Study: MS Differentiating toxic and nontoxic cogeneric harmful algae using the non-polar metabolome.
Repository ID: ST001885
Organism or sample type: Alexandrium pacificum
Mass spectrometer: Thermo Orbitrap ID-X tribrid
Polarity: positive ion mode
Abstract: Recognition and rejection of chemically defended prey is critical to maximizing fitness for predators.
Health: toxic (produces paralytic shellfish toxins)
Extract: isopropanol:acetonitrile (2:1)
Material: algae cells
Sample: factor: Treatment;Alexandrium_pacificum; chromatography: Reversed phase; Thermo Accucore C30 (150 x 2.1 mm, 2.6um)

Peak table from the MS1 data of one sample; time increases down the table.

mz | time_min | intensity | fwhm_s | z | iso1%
202.180 | 0.73 | 1.1e6 | 2 | 1 | 17
174.149 | 0.73 | 8.4e5 | 2 | - | -
284.047 | 0.73 | 7.0e5 | 3 | 1 | 26
672.409 | 0.73 | 6.9e5 | 3 | 2 | 59
265.016 | 0.73 | 6.8e5 | 3 | 1 | 25
151.035 | 0.74 | 3.5e6 | 3 | 1 | 7
170.066 | 0.74 | 3.3e6 | 3 | 1 | 6
245.113 | 0.74 | 2.7e6 | 4 | 1 | 9
252.144 | 0.74 | 1.7e6 | 3 | 1 | 11
223.989 | 0.74 | 1.6e6 | 3 | 1 | 21
242.000 | 0.74 | 1.3e6 | 3 | 1 | 23
254.987 | 0.74 | 9.6e5 | 2 | - | -
614.385 | 0.74 | 8.7e5 | 3 | 2 | 53
680.424 | 0.74 | 8.5e5 | 4 | 2 | 48
274.018 | 0.74 | 7.5e5 | 3 | 1 | 23
193.089 | 0.74 | 7.5e5 | 3 | - | -
636.398 | 0.74 | 7.2e5 | 4 | 2 | 83
658.411 | 0.74 | 6.6e5 | 4 | 2 | 72
592.372 | 0.74 | 6.5e5 | 4 | 2 | 55
231.971 | 0.74 | 6.3e5 | 3 | - | -
716.435 | 0.74 | 5.6e5 | 4 | 2 | 60
166.086 | 0.74 | 5.6e5 | 4 | - | -
152.036 | 0.74 | 5.5e5 | 3 | - | -
263.989 | 0.74 | 5.4e5 | 2 | - | -
694.422 | 0.74 | 5.3e5 | 4 | 2 | 106
190.056 | 0.74 | 5.3e5 | 3 | - | -
179.074 | 0.75 | 1.0e6 | 5 | - | -
650.396 | 0.75 | 6.6e5 | 4 | - | -
271.165 | 0.75 | 5.4e5 | 3 | - | -
702.438 | 0.75 | 5.3e5 | 4 | 2 | 71
349.183 | 0.76 | 4.2e6 | 3 | 1 | 14
393.210 | 0.76 | 3.5e6 | 3 | 1 | 21
437.236 | 0.76 | 1.8e6 | 3 | 1 | 18
184.032 | 0.76 | 1.3e6 | 3 | - | -
481.262 | 0.76 | 1.1e6 | 3 | 1 | 18
525.288 | 0.76 | 9.9e5 | 3 | 1 | 26
784.490 | 0.76 | 7.8e5 | 4 | 1 | 45
569.314 | 0.76 | 7.6e5 | 3 | - | -
613.341 | 0.76 | 5.6e5 | 3 | - | -
648.380 | 0.76 | 5.4e5 | 4 | 1 | 33
227.057 | 0.77 | 3.9e6 | 3 | - | -
652.411 | 0.77 | 3.3e6 | 4 | 1 | 31
305.157 | 0.77 | 2.3e6 | 3 | 1 | 13
229.054 | 0.77 | 1.6e6 | 2 | - | -
740.464 | 0.77 | 1.3e6 | 4 | 1 | 38
261.131 | 0.77 | 1.0e6 | 3 | - | -
195.061 | 0.77 | 1.0e6 | 4 | - | -
267.014 | 0.77 | 8.5e5 | 4 | 1 | 19
308.041 | 0.77 | 7.7e5 | 4 | - | -
298.012 | 0.77 | 6.5e5 | 3 | - | -
692.406 | 0.77 | 6.4e5 | 4 | - | -
331.008 | 0.77 | 6.1e5 | 2 | - | -
736.433 | 0.77 | 5.3e5 | 4 | - | -
351.066 | 0.78 | 3.4e6 | 3 | 1 | 18
300.202 | 0.78 | 3.1e6 | 3 | 1 | 13
238.086 | 0.78 | 3.0e6 | 3 | 1 | 13
153.034 | 0.78 | 2.9e6 | 4 | 1 | 12
213.091 | 0.78 | 2.7e6 | 4 | 1 | 14
696.438 | 0.78 | 2.4e6 | 4 | 1 | 36
332.129 | 0.78 | 2.1e6 | 3 | 1 | 23
239.149 | 0.78 | 1.9e6 | 3 | 1 | 10
416.285 | 0.78 | 1.5e6 | 3 | 1 | 17
409.183 | 0.78 | 1.3e6 | 3 | - | -
365.157 | 0.78 | 1.3e6 | 3 | - | -
311.108 | 0.78 | 1.3e6 | 3 | - | -
415.254 | 0.78 | 1.1e6 | 3 | 1 | 19
701.494 | 0.78 | 9.5e5 | 3 | 1 | 28
285.025 | 0.78 | 8.5e5 | 4 | 1 | 27
166.065 | 0.78 | 8.0e5 | 3 | - | -
195.123 | 0.78 | 7.4e5 | 3 | - | -
329.134 | 0.78 | 7.0e5 | 6 | - | -
260.113 | 0.78 | 6.9e5 | 4 | - | -
460.312 | 0.78 | 6.5e5 | 3 | - | -
453.845 | 0.79 | 2.6e6 | 4 | - | -
372.259 | 0.79 | 1.6e6 | 3 | 1 | 17
328.233 | 0.79 | 9.6e5 | 3 | - | -
905.680 | 0.79 | 8.8e5 | 4 | 1 | 42
696.538 | 0.79 | 8.2e5 | 3 | 1 | 35
290.160 | 0.80 | 2.4e6 | 3 | 1 | 12
216.123 | 0.80 | 2.3e6 | 3 | 1 | 11
171.044 | 0.80 | 2.2e6 | 5 | 1 | 15
227.175 | 0.80 | 1.9e6 | 3 | 1 | 11
256.082 | 0.80 | 8.5e5 | 3 | - | -
214.107 | 0.80 | 8.0e5 | 3 | - | -
724.570 | 0.80 | 7.6e5 | 3 | 1 | 48
498.401 | 0.80 | 5.3e5 | 3 | - | -
314.196 | 0.81 | 2.7e6 | 4 | 1 | 17
288.181 | 0.81 | 2.4e6 | 6 | 1 | 19
230.139 | 0.81 | 2.1e6 | 3 | - | -
213.112 | 0.81 | 1.4e6 | 3 | - | -
286.165 | 0.81 | 1.4e6 | 4 | - | -
304.175 | 0.81 | 1.3e6 | 6 | - | -
260.149 | 0.81 | 1.0e6 | 3 | - | -
242.139 | 0.81 | 7.6e5 | 4 | - | -
287.149 | 0.81 | 5.5e5 | 5 | - | -
225.112 | 0.81 | 5.5e5 | 4 | - | -
306.191 | 0.81 | 5.3e5 | 7 | - | -
300.181 | 0.82 | 3.2e6 | 7 | 1 | 18
227.128 | 0.82 | 2.7e6 | 3 | 1 | 12
272.149 | 0.82 | 2.5e6 | 4 | 1 | 15
